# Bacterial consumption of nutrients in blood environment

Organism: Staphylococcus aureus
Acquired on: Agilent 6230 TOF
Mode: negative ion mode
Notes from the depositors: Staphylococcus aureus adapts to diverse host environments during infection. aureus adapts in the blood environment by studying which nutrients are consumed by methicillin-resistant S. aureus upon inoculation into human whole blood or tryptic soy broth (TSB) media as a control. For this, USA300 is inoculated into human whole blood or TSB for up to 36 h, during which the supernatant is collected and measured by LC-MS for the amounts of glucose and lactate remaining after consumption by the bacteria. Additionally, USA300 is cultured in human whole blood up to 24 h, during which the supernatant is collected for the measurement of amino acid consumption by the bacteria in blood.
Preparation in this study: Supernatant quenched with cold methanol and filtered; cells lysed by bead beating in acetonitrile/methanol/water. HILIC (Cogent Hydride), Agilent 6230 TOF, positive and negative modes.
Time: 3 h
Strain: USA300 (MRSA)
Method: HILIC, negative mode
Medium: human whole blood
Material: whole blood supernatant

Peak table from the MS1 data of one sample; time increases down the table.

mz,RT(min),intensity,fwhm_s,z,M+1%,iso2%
344.962,10.22,7.6e3,11,-,-,-
480.933,10.22,6.1e3,13,-,-,-
151.050,10.23,2.9e4,113,-,-,-
260.997,10.23,1.1e4,15,-,-,-
276.974,10.23,8.5e3,12,-,-,-
334.928,10.23,6.4e3,23,-,-,-
564.895,10.23,6.3e3,9,-,-,-
225.059,10.23,6.3e3,8,-,-,-
63.986,10.23,6.2e3,14,-,-,-
792.838,10.23,6.2e3,9,-,-,-
496.907,10.23,6.1e3,11,-,-,-
364.086,10.25,2.6e4,26,-,-,-
208.972,10.25,9.9e3,15,-,-,-
66.000,10.25,7.9e3,78,-,-,-
412.945,10.25,7.1e3,14,-,-,-
226.049,10.27,1.0e4,18,-,-,-
296.978,10.27,8.8e3,58,-,-,-
332.987,10.27,8.5e3,7,-,-,-
328.988,10.27,6.7e3,7,-,-,-
172.949,10.27,6.7e3,21,-,-,-
339.227,10.28,2.6e4,122,-,-,-
253.093,10.28,2.0e4,31,-,-,-
312.170,10.28,9.7e3,87,-,-,-
265.939,10.28,7.8e3,66,-,-,-
629.380,10.28,6.3e3,60,-,-,-
1065.925,10.30,8.1e3,71,-,-,-
792.848,10.30,6.3e3,14,-,-,-
379.152,10.30,6.1e3,9,-,-,-
207.087,10.32,1.1e4,33,-,-,-
490.817,10.32,9.0e3,114,-,-,-
326.186,10.32,7.8e3,82,-,-,-
113.603,10.32,6.2e3,10,-,-,-
155.004,10.33,8.7e3,6,-,-,-
242.021,10.33,8.0e3,67,-,-,-
497.303,10.33,7.5e3,66,-,-,-
1037.995,10.33,7.3e3,19,-,-,-
408.854,10.33,6.6e3,103,-,-,-
815.476,10.33,6.5e3,70,-,-,-
240.088,10.35,1.7e4,112,-,-,-
220.945,10.35,1.3e4,20,-,-,-
322.085,10.35,8.1e3,26,-,-,-
561.394,10.35,6.8e3,198,-,-,-
638.816,10.35,6.3e3,66,-,-,-
677.543,10.35,6.1e3,78,-,-,-
144.922,10.37,2.1e4,72,-,-,-
214.006,10.37,6.6e3,12,-,-,-
270.079,10.38,9.5e3,7,-,-,-
124.988,10.38,8.8e3,48,-,-,-
701.484,10.40,1.4e4,317,-,-,-
747.491,10.40,7.0e3,190,-,-,-
813.469,10.42,3.2e4,64,1,59,-
650.515,10.42,1.0e4,72,-,-,-
214.958,10.42,6.9e3,30,-,-,-
856.749,10.42,6.7e3,27,-,-,-
495.302,10.43,1.7e4,55,1,46,-
338.867,10.43,9.5e3,122,-,-,-
449.269,10.43,6.2e3,96,-,-,-
145.973,10.46,2.4e4,86,-,-,-
338.078,10.46,6.2e3,8,-,-,-
223.070,10.48,1.3e4,10,-,-,-
351.092,10.48,1.0e4,29,-,-,-
132.918,10.48,9.5e3,59,-,-,-
522.321,10.50,7.1e3,56,-,-,-
393.170,10.50,7.0e3,49,-,-,-
193.082,10.50,6.9e3,83,-,-,-
196.023,10.50,6.6e3,7,-,-,-
704.804,10.51,1.2e4,100,-,-,-
160.953,10.51,7.1e3,44,-,-,-
517.256,10.53,7.5e3,119,-,-,-
300.072,10.53,7.0e3,24,-,-,-
271.077,10.55,9.9e3,27,-,-,-
350.895,10.55,6.7e3,27,-,-,-
269.085,10.56,3.2e4,22,-,-,-
297.149,10.56,1.5e4,57,-,-,-
1038.003,10.56,7.0e3,9,-,-,-
846.725,10.56,6.5e3,103,-,-,-
152.991,10.58,6.5e3,17,-,-,-
349.101,10.60,1.3e4,15,-,-,-
198.951,10.60,1.0e4,12,-,-,-
332.988,10.60,9.8e3,11,-,-,-
307.064,10.60,8.6e3,20,-,-,-
264.109,10.60,8.0e3,21,-,-,-
225.061,10.60,6.9e3,8,-,-,-
684.752,10.60,6.7e3,43,-,-,-
612.815,10.60,6.1e3,60,-,-,-
186.917,10.61,1.2e4,132,-,-,-
406.855,10.61,1.0e4,109,-,-,-
264.106,10.61,7.6e3,15,-,-,-
223.075,10.65,1.8e4,7,-,-,-
310.114,10.65,1.2e4,20,-,-,-
672.848,10.65,6.4e3,25,-,-,-
262.082,10.65,6.4e3,9,-,-,-
378.102,10.66,3.0e4,19,-,-,-
626.791,10.66,1.0e4,93,-,-,-
250.964,10.66,7.2e3,38,-,-,-
99.972,10.66,6.3e3,69,-,-,-
484.870,10.68,2.4e4,113,-,-,-
266.935,10.70,1.1e4,32,-,-,-
364.875,10.70,8.2e3,5,-,-,-
90.133,10.71,1.3e4,8,-,-,-
542.830,10.71,1.0e4,89,-,-,-
756.805,10.71,7.1e3,34,-,-,-
120.927,10.71,6.8e3,13,-,-,-
830.751,10.71,6.7e3,73,-,-,-
196.025,10.71,6.1e3,8,-,-,-
1022.626,10.73,9.2e3,14,-,-,-
856.752,10.73,7.2e3,67,-,-,-
213.941,10.75,2.2e4,54,-,-,-
474.842,10.75,1.1e4,95,-,-,-
762.765,10.75,9.0e3,68,-,-,-
198.949,10.76,1.0e4,34,-,-,-
409.182,10.76,7.4e3,10,-,-,-
628.792,10.76,7.0e3,106,-,-,-
301.999,10.76,6.8e3,40,-,-,-
188.913,10.76,6.6e3,60,-,-,-
393.165,10.76,6.5e3,12,-,-,-
119.947,10.76,6.3e3,40,-,-,-
694.777,10.78,1.1e4,70,-,-,-
256.902,10.78,6.2e3,58,-,-,-
265.942,10.80,9.7e3,32,-,-,-
364.870,10.80,9.6e3,7,-,-,-
696.778,10.80,6.8e3,90,-,-,-
132.915,10.81,8.2e3,20,-,-,-
176.843,10.83,1.2e4,96,-,-,-
63.985,10.83,8.3e3,38,-,-,-
180.841,10.85,9.3e3,53,-,-,-
248.039,10.85,8.5e3,62,-,-,-
544.828,10.85,6.1e3,70,-,-,-
254.905,10.86,1.3e4,102,-,-,-
313.089,10.88,1.0e4,15,-,-,-
672.844,10.88,7.3e3,19,-,-,-
164.955,10.88,6.3e3,30,-,-,-
764.764,10.90,6.2e3,53,-,-,-
262.909,10.91,8.1e3,77,-,-,-
364.874,10.91,7.4e3,12,-,-,-
339.224,10.93,1.8e4,24,-,-,-
580.310,10.93,1.3e4,7,1,44,-
226.047,10.93,1.1e4,25,-,-,-
157.010,10.93,9.6e3,109,-,-,-
211.082,10.93,8.1e3,31,-,-,-
224.997,10.95,9.5e3,21,-,-,-
217.936,10.96,9.3e3,51,-,-,-
590.022,10.96,7.6e3,6,-,-,-
260.909,10.96,7.1e3,25,-,-,-
370.087,10.98,2.5e4,8,-,-,-
194.974,10.98,2.2e4,119,-,-,-
438.075,10.98,1.3e4,8,-,-,-
386.059,10.98,1.1e4,11,-,-,-
454.048,10.98,9.2e3,8,-,-,-
296.977,10.98,8.8e3,36,-,-,-
522.035,10.98,7.7e3,6,-,-,-
225.058,10.98,7.6e3,36,-,-,-
506.063,10.98,7.0e3,9,-,-,-
310.114,11.00,2.1e4,9,-,-,-
220.940,11.00,1.9e4,59,-,-,-
1022.655,11.00,8.0e3,7,-,-,-
292.072,11.00,7.8e3,9,-,-,-
264.108,11.01,1.4e4,8,-,-,-
214.960,11.03,6.8e3,23,-,-,-
219.944,11.03,6.7e3,23,-,-,-
194.101,11.05,2.1e4,12,-,-,-
772.790,11.05,1.0e4,90,-,-,-
211.086,11.05,9.4e3,7,-,-,-
252.055,11.05,8.3e3,6,-,-,-
279.076,11.06,2.0e4,24,-,-,-
296.982,11.08,8.2e3,11,-,-,-
242.022,11.08,7.0e3,58,-,-,-
792.845,11.08,6.2e3,40,-,-,-
1055.869,11.08,6.1e3,51,-,-,-
688.829,11.10,1.3e4,72,-,-,-
552.857,11.11,2.3e4,97,-,-,-
620.843,11.11,1.7e4,89,1,24,-
678.802,11.11,9.9e3,73,-,-,-
206.961,11.11,9.0e3,30,-,-,-
694.781,11.11,7.8e3,25,-,-,-
840.775,11.11,7.4e3,56,-,-,-
250.962,11.13,9.6e3,28,-,-,-
300.067,11.13,6.8e3,9,-,-,-
362.946,11.13,6.2e3,8,-,-,-
400.908,11.15,3.3e4,106,-,-,-
468.896,11.15,2.4e4,70,1,17,16
580.309,11.15,1.6e4,7,-,-,-
610.816,11.15,1.2e4,79,-,-,-
612.817,11.15,6.3e3,33,-,-,-
178.842,11.16,1.8e4,96,-,-,-
111.865,11.16,1.2e4,7,-,-,-
182.986,11.18,1.3e4,92,-,-,-
296.042,11.18,8.4e3,7,-,-,-
127.986,11.18,6.9e3,112,-,-,-
222.955,11.20,6.2e3,22,-,-,-
288.948,11.20,6.2e3,19,-,-,-
152.995,11.20,6.1e3,14,-,-,-
522.034,11.21,6.3e3,6,-,-,-
590.019,11.21,6.1e3,5,-,-,-
370.088,11.23,2.9e4,7,-,-,-
438.076,11.23,1.5e4,7,-,-,-
280.912,11.23,1.2e4,26,-,-,-
386.059,11.23,9.0e3,7,-,-,-
506.064,11.23,8.7e3,7,-,-,-
454.046,11.23,8.4e3,7,-,-,-
136.862,11.25,2.3e4,52,-,-,-
342.163,11.25,2.2e4,10,-,-,-
292.071,11.25,7.8e3,8,-,-,-
274.176,11.25,7.1e3,7,-,-,-
293.048,11.28,7.3e3,66,-,-,-
86.987,11.30,3.3e4,80,-,-,-
526.855,11.30,1.1e4,68,-,-,-
265.941,11.30,1.1e4,85,-,-,-
756.814,11.30,8.8e3,51,-,-,-
662.827,11.30,8.7e3,55,-,-,-
216.020,11.30,6.8e3,26,-,-,-
214.956,11.30,6.4e3,12,-,-,-
596.839,11.30,6.4e3,49,-,-,-
334.929,11.31,7.2e3,25,-,-,-
172.947,11.33,1.6e4,58,-,-,-
604.869,11.33,1.5e4,54,-,-,-
746.789,11.33,8.5e3,71,-,-,-
180.846,11.33,7.5e3,35,-,-,-
240.930,11.33,7.3e3,10,-,-,-
536.883,11.35,2.4e4,71,-,-,-
452.921,11.35,1.6e4,53,-,-,-
90.133,11.35,1.6e4,9,-,-,-
390.880,11.35,1.2e4,83,-,-,-
594.842,11.35,9.7e3,67,-,-,-
374.905,11.35,9.5e3,56,-,-,-
730.809,11.35,7.8e3,51,-,-,-
510.880,11.35,6.4e3,39,-,-,-
322.893,11.36,1.6e4,87,-,-,-
198.955,11.36,1.0e4,13,-,-,-
672.853,11.36,9.7e3,42,-,-,-
588.891,11.36,7.7e3,26,-,-,-
385.938,11.36,6.5e3,180,-,-,-
814.772,11.38,6.4e3,25,-,-,-
334.925,11.38,6.4e3,11,-,-,-
646.849,11.38,6.1e3,16,-,-,-
238.931,11.40,1.6e4,75,-,-,-
306.919,11.40,1.4e4,51,-,-,-
310.928,11.40,7.6e3,19,-,-,-
296.976,11.40,6.9e3,5,-,-,-
578.867,11.40,6.5e3,60,-,-,-
460.867,11.40,6.2e3,69,-,-,-
181.976,11.41,2.7e4,62,-,-,-
397.082,11.41,1.1e4,6,-,-,-
458.868,11.41,1.0e4,74,-,-,-
104.953,11.43,2.5e4,83,-,-,-
155.006,11.43,1.5e4,25,-,-,-
442.895,11.43,8.2e3,36,-,-,-
1038.005,11.43,7.7e3,19,-,-,-
96.970,11.45,1.8e4,132,-,-,-
182.027,11.46,1.4e4,76,-,-,-
250.968,11.48,1.0e4,8,-,-,-
226.048,11.48,1.0e4,30,-,-,-
792.863,11.48,7.3e3,36,-,-,-
342.163,11.50,3.0e4,8,-,-,-
280.009,11.50,9.4e3,13,-,-,-
713.934,11.50,7.8e3,11,-,-,-
457.958,11.50,7.7e3,12,-,-,-
499.944,11.50,7.2e3,13,-,-,-
343.158,11.50,7.1e3,5,-,-,-
661.920,11.50,6.9e3,13,-,-,-
357.131,11.50,6.7e3,10,-,-,-
238.023,11.51,2.3e4,15,-,-,-
373.998,11.51,1.9e4,14,-,-,-
426.011,11.51,1.8e4,15,-,-,-
441.985,11.51,1.5e4,14,1,27,-
509.973,11.51,1.4e4,14,-,-,-
399.102,11.51,1.3e4,4,-,-,-
577.960,11.51,1.1e4,14,-,-,-
645.946,11.51,1.0e4,12,-,-,-
347.994,11.51,8.9e3,14,-,-,-
525.947,11.51,7.5e3,13,-,-,-
415.982,11.51,7.1e3,15,-,-,-
551.052,11.51,6.9e3,5,-,-,-
363.968,11.51,6.9e3,13,-,-,-
729.910,11.51,6.7e3,11,-,-,-
224.051,11.53,8.7e3,17,-,-,-
561.987,11.53,8.0e3,15,-,-,-
593.933,11.53,7.3e3,12,-,-,-
136.989,11.56,2.6e4,24,-,-,-
213.946,11.56,1.5e4,15,-,-,-
286.027,11.58,2.1e4,27,-,-,-
240.081,11.58,1.1e4,10,-,-,-
198.957,11.58,9.7e3,22,-,-,-
296.983,11.58,7.9e3,11,-,-,-
340.064,11.58,7.4e3,24,-,-,-
672.864,11.58,6.7e3,8,-,-,-
718.305,11.60,9.1e3,14,1,46,-
271.961,11.60,6.8e3,12,-,-,-
493.999,11.61,1.2e4,14,-,-,-
335.043,11.61,7.7e3,4,-,-,-
1037.997,11.61,7.6e3,21,-,-,-
284.023,11.61,6.7e3,7,-,-,-
176.946,11.61,6.5e3,40,-,-,-
271.955,11.61,6.5e3,38,-,-,-
212.019,11.63,3.6e4,16,-,-,-
190.038,11.63,3.2e4,7,-,-,-
358.023,11.63,3.0e4,15,-,-,-
217.055,11.63,2.1e4,14,-,-,-
214.015,11.63,1.6e4,14,-,-,-
312.033,11.63,1.2e4,16,-,-,-
224.998,11.63,1.1e4,30,-,-,-
192.035,11.63,1.1e4,10,-,-,-
274.104,11.63,9.7e3,14,-,-,-
467.088,11.63,9.5e3,6,-,-,-
266.075,11.63,9.4e3,6,-,-,-
535.075,11.63,7.3e3,12,-,-,-
483.062,11.63,6.7e3,11,-,-,-
176.044,11.65,2.0e4,17,-,-,-
283.024,11.65,1.8e4,4,-,-,-
347.088,11.65,1.6e4,7,-,-,-
328.027,11.65,9.6e3,13,-,-,-
314.033,11.65,6.3e3,7,-,-,-
418.142,11.66,9.7e3,5,-,-,-
486.131,11.66,8.3e3,5,-,-,-
290.940,11.66,6.6e3,10,-,-,-
554.116,11.66,6.6e3,5,-,-,-
350.154,11.68,3.4e4,6,-,-,-
328.173,11.68,1.7e4,6,-,-,-
461.026,11.70,1.6e4,15,-,-,-
231.066,11.71,2.0e4,5,-,-,-
513.043,11.71,1.1e4,16,-,-,-
401.096,11.71,9.9e3,11,-,-,-
248.040,11.71,8.5e3,56,-,-,-
581.032,11.71,6.3e3,11,-,-,-
642.291,11.73,2.4e4,6,1,36,-
529.016,11.73,1.2e4,15,-,-,-
597.003,11.73,8.2e3,14,-,-,-
203.967,11.73,7.4e3,41,-,-,-
518.986,11.73,6.6e3,16,-,-,-
197.023,11.73,6.4e3,11,-,-,-
340.070,11.73,6.3e3,13,-,-,-
285.153,11.75,2.8e4,7,-,-,-
219.006,11.75,1.2e4,17,-,-,-
323.147,11.75,9.3e3,10,-,-,-
198.953,11.75,8.3e3,9,-,-,-
283.019,11.76,2.0e4,5,-,-,-
182.988,11.76,1.0e4,26,-,-,-
435.144,11.76,9.0e3,5,-,-,-
271.046,11.76,7.9e3,5,-,-,-
131.081,11.78,2.8e4,13,-,-,-
349.060,11.78,1.9e4,17,-,-,-
421.144,11.78,1.8e4,15,-,-,-
266.935,11.78,1.3e4,60,-,-,-
921.674,11.78,1.2e4,9,1,67,-
160.955,11.78,1.2e4,28,-,-,-
277.186,11.78,1.2e4,5,-,-,-
188.971,11.78,1.0e4,8,-,-,-
189.040,11.78,7.8e3,12,-,-,-
235.039,11.78,6.9e3,8,-,-,-
146.099,11.78,6.7e3,14,-,-,-
367.039,11.80,1.3e4,16,-,-,-
111.859,11.80,1.2e4,10,-,-,-
327.173,11.80,1.1e4,10,-,-,-
383.014,11.80,8.0e3,14,-,-,-
246.054,11.80,6.6e3,5,-,-,-
341.191,11.81,3.7e4,8,1,19,-
377.066,11.81,3.1e4,15,-,-,-
231.070,11.81,2.7e4,7,-,-,-
209.079,11.81,2.5e4,16,-,-,-
369.197,11.81,2.1e4,7,-,-,-
393.040,11.81,2.0e4,14,1,20,-
325.054,11.81,2.0e4,15,-,-,-
206.960,11.81,1.8e4,26,-,-,-
445.055,11.81,1.7e4,15,-,-,-
257.063,11.81,1.7e4,9,-,-,-
347.214,11.81,1.5e4,7,-,-,-
187.088,11.81,1.2e4,12,-,-,-
257.105,11.81,1.1e4,14,-,-,-
319.208,11.81,1.1e4,9,-,-,-
443.132,11.81,1.0e4,17,-,-,-
409.177,11.81,9.7e3,11,-,-,-
383.188,11.81,9.0e3,9,-,-,-
477.167,11.81,7.9e3,9,-,-,-
450.999,11.81,7.3e3,15,-,-,-
405.174,11.81,7.1e3,9,-,-,-
573.160,11.81,6.8e3,11,-,-,-
477.002,11.81,6.5e3,17,-,-,-
202.968,11.83,3.6e4,29,-,-,-
258.080,11.83,2.0e4,12,-,-,-
299.050,11.83,1.6e4,18,-,-,-
219.108,11.83,1.4e4,14,-,-,-
437.184,11.83,1.4e4,13,-,-,-
214.087,11.83,1.3e4,15,-,-,-
505.172,11.83,1.0e4,13,-,-,-
589.130,11.83,8.3e3,12,-,-,-
731.316,11.83,8.1e3,12,2,61,-
251.098,11.83,7.5e3,17,-,-,-
240.089,11.83,7.5e3,9,-,-,-
453.160,11.83,7.2e3,10,-,-,-
521.325,11.83,7.0e3,11,-,-,-
427.155,11.83,7.0e3,11,-,-,-
521.145,11.83,6.6e3,6,-,-,-
238.085,11.83,6.2e3,21,-,-,-
136.993,11.85,1.8e4,12,-,-,-
223.044,11.85,1.5e4,12,-,-,-
156.962,11.85,1.3e4,20,-,-,-
435.026,11.85,9.1e3,14,-,-,-
250.129,11.85,8.9e3,41,-,-,-
393.214,11.85,8.4e3,8,-,-,-
271.956,11.85,7.9e3,11,-,-,-
